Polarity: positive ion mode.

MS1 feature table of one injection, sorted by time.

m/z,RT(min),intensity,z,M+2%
105.006,0.73,4.8e1,-,-
153.954,0.74,4.0e1,-,-
462.773,0.79,1.1e2,-,-
275.852,0.84,1.0e2,-,-
376.804,0.84,1.0e2,-,-
184.076,0.84,9.6e1,-,-
105.113,0.85,1.1e2,-,-
310.829,0.85,9.8e1,-,-
104.359,0.85,8.9e1,-,-
104.404,0.85,4.9e1,-,-
270.205,0.85,4.6e1,-,-
120.069,0.85,3.6e1,-,-
102.057,0.86,9.7e1,-,-
219.029,0.87,1.1e2,-,-
159.078,0.87,1.0e2,-,-
214.062,0.87,9.2e1,-,-
176.111,0.87,7.8e1,-,-
302.032,0.90,7.1e1,-,-
298.996,0.90,3.1e1,-,-
384.092,0.92,8.0e1,-,-
203.152,0.92,6.3e1,-,-
427.097,0.93,1.1e2,-,-
476.166,0.93,9.9e1,-,-
258.114,0.93,7.0e1,-,-
225.017,0.93,6.0e1,-,-
610.213,0.93,4.7e1,-,-
176.114,0.93,4.2e1,-,-
246.068,0.93,4.2e1,-,-
109.032,0.93,3.6e1,-,-
1007.254,0.93,3.5e1,-,-
238.042,0.94,1.1e2,-,-
365.103,0.94,1.1e2,-,-
396.051,0.94,1.1e2,-,-
196.050,0.94,7.3e1,-,-
115.041,0.94,7.3e1,-,-
141.021,0.94,6.4e1,-,-
157.016,0.94,5.9e1,-,-
197.051,0.94,4.8e1,-,-
143.037,0.94,4.7e1,-,-
276.000,0.94,3.5e1,-,-
495.022,0.95,1.1e2,-,-
808.090,0.95,6.8e1,-,-
189.043,0.95,6.1e1,-,-
129.023,0.95,4.9e1,-,-
247.048,0.95,4.1e1,-,-
351.072,0.95,3.4e1,-,-
130.088,0.96,1.2e2,-,-
467.972,0.97,5.4e1,-,-
460.205,0.98,4.7e1,-,-
531.075,0.99,3.5e1,-,-
277.034,1.00,1.1e2,-,-
230.994,1.01,7.0e1,-,-
396.039,1.01,3.5e1,-,-
148.057,1.05,5.9e1,-,-
332.996,1.10,4.7e1,-,-
435.963,1.12,6.6e1,-,-
340.086,1.20,3.6e1,-,-
233.065,1.22,4.2e1,-,-
705.087,1.22,4.1e1,-,-
124.041,1.23,1.0e2,1,-
256.085,1.23,1.0e2,-,-
116.071,1.23,3.8e1,-,-
130.049,1.29,4.8e1,-,-
280.087,1.29,4.5e1,-,-
173.094,1.31,6.2e1,-,-
115.042,1.31,5.4e1,-,-
124.042,1.33,7.7e1,-,-
175.125,1.33,3.1e1,-,-
124.040,1.34,6.0e1,-,-
334.008,1.34,1.0e2,-,-
130.044,1.37,3.6e1,-,-
338.103,1.38,3.4e1,-,-
158.965,1.40,7.5e1,-,-
143.961,1.40,3.4e1,-,-
277.037,1.41,8.4e1,-,-
155.978,1.42,3.2e1,-,-
348.056,1.43,4.2e1,-,-
721.054,1.43,3.8e1,-,-
189.044,1.43,3.3e1,-,-
158.962,1.45,7.0e1,-,-
361.010,1.45,3.7e1,-,-
443.972,1.45,3.1e1,-,-
150.060,1.45,1.0e2,-,-
133.035,1.45,7.1e1,-,-
1004.241,1.45,6.4e1,-,-
143.962,1.45,3.4e1,-,-
162.024,1.46,1.0e2,-,-
251.072,1.46,4.8e1,-,-
308.598,1.46,4.5e1,-,-
346.051,1.46,3.8e1,1,-
340.086,1.47,9.0e1,-,-
308.522,1.47,7.6e1,-,-
615.185,1.48,5.8e1,-,-
697.146,1.48,5.2e1,1,39
751.060,1.48,3.5e1,-,-
1005.233,1.48,3.4e1,1,-
705.087,1.49,6.7e1,-,-
721.065,1.49,5.5e1,1,-
976.231,1.49,5.4e1,-,-
735.099,1.49,5.0e1,-,-
128.953,1.49,4.6e1,-,-
428.035,1.51,4.4e1,-,-
1023.160,1.51,4.3e1,-,-
158.007,1.51,3.9e1,-,-
524.059,1.51,3.9e1,-,-
287.970,1.55,4.4e1,-,-
454.991,1.55,3.7e1,-,-
196.050,1.56,6.7e1,-,-
335.009,1.56,4.1e1,-,-
336.013,1.57,3.2e1,-,-
413.966,1.58,7.9e1,1,70
315.992,1.59,3.1e1,-,-
693.066,1.60,7.6e1,-,-
639.132,1.60,6.5e1,-,-
722.054,1.60,5.2e1,-,-
576.027,1.60,4.8e1,-,-
692.042,1.60,3.6e1,-,-
693.057,1.61,7.1e1,1,40
360.046,1.61,6.7e1,-,-
677.077,1.61,4.4e1,1,-
390.054,1.61,3.7e1,-,-
606.029,1.61,3.3e1,-,-
281.087,1.61,3.2e1,-,-
723.051,1.62,7.2e1,-,-
669.131,1.62,5.1e1,-,-
663.090,1.62,4.4e1,-,-
348.057,1.62,7.0e1,-,-
722.046,1.62,5.4e1,-,-
335.005,1.62,4.6e1,-,-
397.998,1.62,4.3e1,-,-
560.001,1.62,3.2e1,1,-
148.044,1.63,1.0e2,-,-
287.976,1.63,5.8e1,-,-
148.047,1.64,9.8e1,-,-
304.046,1.64,7.1e1,-,-
723.064,1.64,6.6e1,-,-
840.974,1.64,3.1e1,-,-
292.092,1.65,1.1e2,1,-
363.008,1.65,6.4e1,-,-
445.977,1.65,3.2e1,-,-
443.976,1.66,7.8e1,-,-
314.955,1.66,4.9e1,-,-
387.953,1.67,5.5e1,-,-
205.952,1.67,3.2e1,-,-
386.942,1.67,5.9e1,-,-
307.082,1.67,3.3e1,-,-
285.939,1.68,5.8e1,-,-
298.017,1.69,6.1e1,-,-
228.010,1.69,5.5e1,-,-
229.977,1.69,3.7e1,-,-
327.981,1.69,3.4e1,-,-
205.957,1.69,3.1e1,-,-
285.947,1.70,4.9e1,-,-
213.970,1.70,4.5e1,-,-
363.013,1.70,4.2e1,-,-
277.032,1.70,3.7e1,-,-
117.020,1.70,3.3e1,-,-
270.098,1.80,1.2e2,-,-
124.041,1.80,6.4e1,-,-
173.144,1.83,4.9e1,-,-
408.106,1.83,4.4e1,-,-
471.120,1.84,7.9e1,-,-
257.001,1.84,3.5e1,-,-
424.082,1.85,7.7e1,-,-
231.086,1.85,4.3e1,-,-
145.053,1.85,3.6e1,-,-
482.109,1.86,5.0e1,-,-
614.167,1.88,8.2e1,-,-
312.130,1.88,6.0e1,-,-
355.075,1.89,1.0e2,-,-
136.076,1.89,9.4e1,1,-
130.053,1.89,5.8e1,-,-
298.568,1.89,5.1e1,-,-
485.118,1.89,4.8e1,-,-
147.047,1.89,4.5e1,-,-
123.046,1.89,3.4e1,-,-
486.120,1.89,3.4e1,-,-
275.568,1.89,3.3e1,-,-
241.158,1.91,4.4e1,-,-
247.131,1.92,8.0e1,-,-
166.076,1.92,5.5e1,-,-
186.961,1.95,5.4e1,-,-
210.066,1.98,1.1e2,-,-
372.118,1.98,1.0e2,-,-
425.033,1.98,6.3e1,-,-
506.000,1.98,5.7e1,-,-
160.080,1.98,5.1e1,-,-
145.937,1.99,3.2e1,-,-
152.059,2.05,5.0e1,-,-
186.958,2.05,5.5e1,-,-
133.110,2.05,4.5e1,-,-
140.037,2.09,4.3e1,-,-
158.005,2.13,8.0e1,-,-
128.954,2.15,7.7e1,-,-
186.962,2.16,6.5e1,-,-
195.073,2.16,5.0e1,-,-
130.969,2.18,8.9e1,-,-
111.022,2.18,3.5e1,-,-
124.041,2.19,9.7e1,-,-
429.982,2.21,8.1e1,-,-
590.035,2.22,1.1e2,-,-
609.098,2.22,1.1e2,-,-
1144.137,2.22,9.4e1,-,-
1097.133,2.22,8.6e1,1,-
1466.186,2.22,7.8e1,1,-
1174.111,2.22,4.4e1,-,-
1437.242,2.22,3.8e1,-,-
707.114,2.22,3.3e1,-,-
706.118,2.22,3.2e1,-,-
1493.235,2.23,1.1e2,1,66
132.382,2.23,1.1e2,-,-
145.052,2.23,8.9e1,-,-
587.203,2.23,8.7e1,-,-
376.058,2.23,8.2e1,-,-
1546.154,2.23,5.6e1,1,-
1600.791,2.23,5.4e1,-,-
1304.130,2.23,4.7e1,-,-
1517.198,2.23,4.6e1,1,-
671.147,2.23,4.6e1,-,-
1430.288,2.23,4.6e1,-,-
1386.227,2.23,3.6e1,-,-
1839.258,2.23,3.5e1,-,-
1707.350,2.23,3.3e1,-,-
931.073,2.24,1.1e2,1,42
376.063,2.24,8.7e1,-,-
1787.347,2.24,6.7e1,-,-
1146.129,2.24,4.8e1,-,-
276.091,2.24,4.4e1,-,-
1225.171,2.24,4.1e1,-,-
1549.175,2.24,3.8e1,-,-
1521.193,2.24,3.5e1,-,-
332.062,2.25,1.2e2,-,-
705.112,2.25,1.0e2,-,-
590.042,2.25,1.0e2,-,-
1093.130,2.25,8.9e1,-,-
764.145,2.25,4.7e1,-,-
1841.233,2.25,3.8e1,-,-
189.126,2.26,9.7e1,-,-
851.119,2.26,6.9e1,-,-
562.173,2.26,3.9e1,-,-
640.027,2.26,3.6e1,-,-
426.982,2.27,5.9e1,-,-
412.013,2.27,4.7e1,-,-
469.007,2.27,3.1e1,-,-
318.062,2.28,1.0e2,-,-
426.974,2.28,6.2e1,-,-
350.023,2.28,4.2e1,-,-
471.006,2.28,3.6e1,-,-
286.141,2.32,5.0e1,-,-
286.145,2.33,3.3e1,-,-
186.961,2.33,6.0e1,-,-
224.083,2.35,1.1e2,-,-
386.133,2.35,9.8e1,-,-
189.127,2.35,4.4e1,-,-
174.098,2.36,5.8e1,-,-
520.013,2.36,4.8e1,-,-
182.977,2.36,3.9e1,-,-
403.121,2.37,3.2e1,-,-
297.109,2.39,3.3e1,-,-
151.081,2.39,3.2e1,-,-
180.068,2.40,9.1e1,-,-
508.158,2.41,5.6e1,1,-
192.069,2.42,8.6e1,-,-
125.025,2.45,5.9e1,-,-
138.057,2.46,8.9e1,-,-
223.058,2.46,4.2e1,-,-
130.011,2.49,4.3e1,-,-
327.054,2.51,7.2e1,-,-
342.008,2.52,6.8e1,-,-
343.016,2.52,3.3e1,-,-
154.993,2.52,3.3e1,-,-
109.030,2.53,4.3e1,-,-
121.088,2.56,8.8e1,-,-
131.049,2.56,3.7e1,-,-
167.094,2.57,1.2e2,-,-
149.064,2.57,3.6e1,-,-
102.015,2.60,3.9e1,-,-
111.986,2.60,3.1e1,-,-
158.005,2.61,9.3e1,-,-
358.095,2.64,7.8e1,-,-
112.078,2.64,3.2e1,-,-
155.034,2.65,6.0e1,-,-
137.027,2.65,3.7e1,-,-
341.054,2.65,3.5e1,-,-
312.134,2.66,4.6e1,-,-
127.040,2.66,3.4e1,-,-
111.981,2.71,3.1e1,-,-
130.013,2.71,4.3e1,-,-
182.049,2.74,3.3e1,-,-
282.983,2.76,7.3e1,1,-
206.048,2.76,3.5e1,-,-
186.960,2.80,9.2e1,-,-
220.084,2.82,5.8e1,-,-
796.123,2.82,3.5e1,-,-
424.113,2.82,3.2e1,-,-
793.121,2.82,8.6e1,1,-
1013.136,2.82,4.8e1,-,-
1012.131,2.82,4.2e1,-,-
438.102,2.82,3.3e1,-,-
367.129,2.83,6.7e1,-,-
170.102,2.83,5.7e1,-,-
171.109,2.83,3.3e1,-,-
158.007,2.87,8.4e1,-,-
355.120,2.87,7.1e1,-,-
319.134,2.89,6.6e1,-,-
308.118,2.92,1.2e2,-,-
442.001,2.92,1.1e2,-,-
362.040,2.92,1.1e2,-,-
332.078,2.92,7.7e1,-,-
441.996,2.93,1.1e2,-,-
483.023,2.93,4.0e1,-,-
364.038,2.93,3.6e1,-,-
229.157,2.98,8.4e1,-,-
284.996,2.99,7.6e1,-,-
244.978,2.99,3.8e1,-,-
111.985,3.01,3.6e1,-,-
130.969,3.02,1.1e2,-,-
239.154,3.02,3.8e1,-,-
159.968,3.03,3.3e1,-,-
298.101,3.07,8.8e1,-,-
186.960,3.07,8.7e1,-,-
160.082,3.08,5.4e1,-,-
475.991,3.08,5.0e1,-,-
180.056,3.08,4.3e1,-,-
162.046,3.08,3.7e1,-,-
102.015,3.11,4.2e1,-,-
392.152,3.12,1.1e2,-,-
130.010,3.12,5.2e1,-,-
334.040,3.15,7.6e1,-,-
128.954,3.21,1.0e2,-,-
154.990,3.22,3.8e1,-,-
158.005,3.27,1.0e2,-,-
186.959,3.31,8.5e1,-,-
111.021,3.31,5.8e1,-,-
283.179,3.32,4.2e1,-,-
532.074,3.33,4.6e1,-,-
368.108,3.34,7.3e1,-,-
234.102,3.34,6.1e1,-,-
1041.163,3.35,1.1e2,-,-
753.095,3.35,1.1e2,1,-
449.075,3.35,9.5e1,-,-
996.110,3.35,9.2e1,1,-
944.195,3.35,8.5e1,-,-
871.108,3.35,8.5e1,-,-
737.223,3.35,8.0e1,-,-
866.244,3.35,7.5e1,-,-
138.130,3.35,6.5e1,-,-
401.106,3.35,6.3e1,-,-
1265.242,3.35,5.1e1,-,-
1000.118,3.35,5.0e1,-,-
179.112,3.35,4.7e1,-,-
518.079,3.35,4.5e1,-,-
1364.236,3.35,4.1e1,-,-
407.071,3.35,3.6e1,-,-
624.193,3.35,3.5e1,-,-
174.041,3.35,3.5e1,-,-
186.123,3.35,3.4e1,-,-
551.062,3.35,3.3e1,-,-
136.116,3.35,3.2e1,-,-
506.984,3.35,3.1e1,-,-
209.062,3.36,1.1e2,-,-
950.055,3.36,8.5e1,-,-
336.120,3.36,8.3e1,-,-
239.052,3.36,6.8e1,-,-
131.073,3.36,6.7e1,-,-
189.052,3.36,5.6e1,-,-
450.076,3.36,4.8e1,-,-
367.098,3.36,4.1e1,-,-
873.107,3.36,3.7e1,-,-
665.049,3.36,3.6e1,-,-
968.105,3.36,3.5e1,1,56
393.075,3.37,5.1e1,-,-
279.139,3.37,3.7e1,-,-
354.012,3.42,6.5e1,-,-
411.090,3.43,4.2e1,-,-
111.983,3.46,3.7e1,-,-
115.967,3.49,3.1e1,-,-
554.161,3.56,5.2e1,-,-
130.010,3.56,4.8e1,-,-
186.960,3.59,8.4e1,-,-
141.961,3.60,1.1e2,-,-
539.138,3.61,4.1e1,-,-
110.020,3.63,3.2e1,-,-
112.018,3.64,3.5e1,-,-
207.066,3.64,3.2e1,-,-
158.003,3.64,9.1e1,-,-
154.990,3.69,4.1e1,-,-
125.026,3.70,4.6e1,-,-
773.224,3.73,8.0e1,-,-
648.089,3.73,7.4e1,-,-
794.145,3.73,5.3e1,-,-
422.144,3.74,9.3e1,-,-
194.070,3.74,7.3e1,-,-
490.001,3.74,5.2e1,-,-
419.110,3.75,3.4e1,-,-
210.069,3.75,3.1e1,-,-
344.124,3.75,8.2e1,-,-
480.002,3.75,4.4e1,-,-
356.124,3.75,4.1e1,-,-
1137.323,3.76,5.6e1,1,-
